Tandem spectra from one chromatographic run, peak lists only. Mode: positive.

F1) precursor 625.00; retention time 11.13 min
ions = [(98.962, 83), (100.076, 60), (201.047, 85), (279.094, 87), (355.281, 56), (399.308, 54), (435.356, 95), (443.335, 100), (487.360, 71), (531.388, 46)]

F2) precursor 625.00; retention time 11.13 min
ions = [(98.961, 61), (100.076, 50), (201.046, 78), (266.999, 51), (279.094, 84), (355.070, 51), (355.282, 46), (435.356, 100), (443.334, 77), (487.360, 50)]

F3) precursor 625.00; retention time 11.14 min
ions = [(98.962, 43), (100.076, 34), (201.046, 58), (266.999, 58), (279.093, 61), (355.070, 56), (399.308, 35), (435.355, 100), (443.334, 55), (487.361, 35)]

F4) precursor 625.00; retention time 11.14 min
ions = [(98.962, 36), (100.076, 25), (201.046, 39), (266.999, 69), (279.094, 45), (355.070, 59), (399.308, 25), (435.356, 100), (443.334, 42), (487.362, 31)]

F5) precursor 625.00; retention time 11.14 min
ions = [(98.962, 33), (100.076, 24), (201.047, 35), (267.000, 72), (279.094, 38), (355.070, 69), (435.356, 100), (436.360, 23), (443.334, 39), (487.361, 26)]

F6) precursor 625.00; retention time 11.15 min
ions = [(98.962, 37), (100.076, 28), (201.047, 44), (267.000, 82), (279.094, 46), (355.071, 80), (356.072, 27), (435.356, 100), (443.334, 40), (487.361, 28)]

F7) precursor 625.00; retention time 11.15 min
ions = [(98.962, 40), (100.076, 32), (201.047, 56), (267.000, 96), (279.094, 55), (355.070, 88), (399.307, 28), (435.356, 100), (443.335, 50), (487.360, 37)]

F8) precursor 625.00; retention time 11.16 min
ions = [(98.962, 54), (100.076, 45), (201.047, 72), (267.000, 100), (279.093, 74), (355.070, 99), (435.356, 98), (443.334, 62), (487.360, 42), (496.329, 36)]

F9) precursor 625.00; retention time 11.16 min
ions = [(98.961, 79), (100.076, 61), (201.047, 91), (267.000, 96), (279.094, 100), (355.070, 96), (435.356, 79), (443.333, 85), (487.360, 64), (573.471, 62)]

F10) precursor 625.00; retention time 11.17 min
ions = [(98.962, 82), (100.076, 61), (201.047, 89), (266.999, 59), (279.094, 100), (355.070, 56), (399.309, 58), (443.334, 88), (487.361, 64), (573.471, 69)]

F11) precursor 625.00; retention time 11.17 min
ions = [(98.962, 68), (100.076, 52), (201.047, 86), (279.094, 100), (301.076, 37), (399.308, 41), (443.334, 71), (487.361, 58), (496.330, 49), (573.472, 68)]

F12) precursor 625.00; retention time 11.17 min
ions = [(98.962, 75), (100.076, 63), (201.047, 87), (279.094, 100), (301.076, 39), (399.308, 44), (443.333, 83), (487.360, 62), (496.328, 48), (573.470, 53)]

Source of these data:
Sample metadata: method: UPLC T3 column, positive mode, Q-TOF DIA; run type: pooled QC
Data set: CoverCrop RootExudates LCMS/MS DIA
Repository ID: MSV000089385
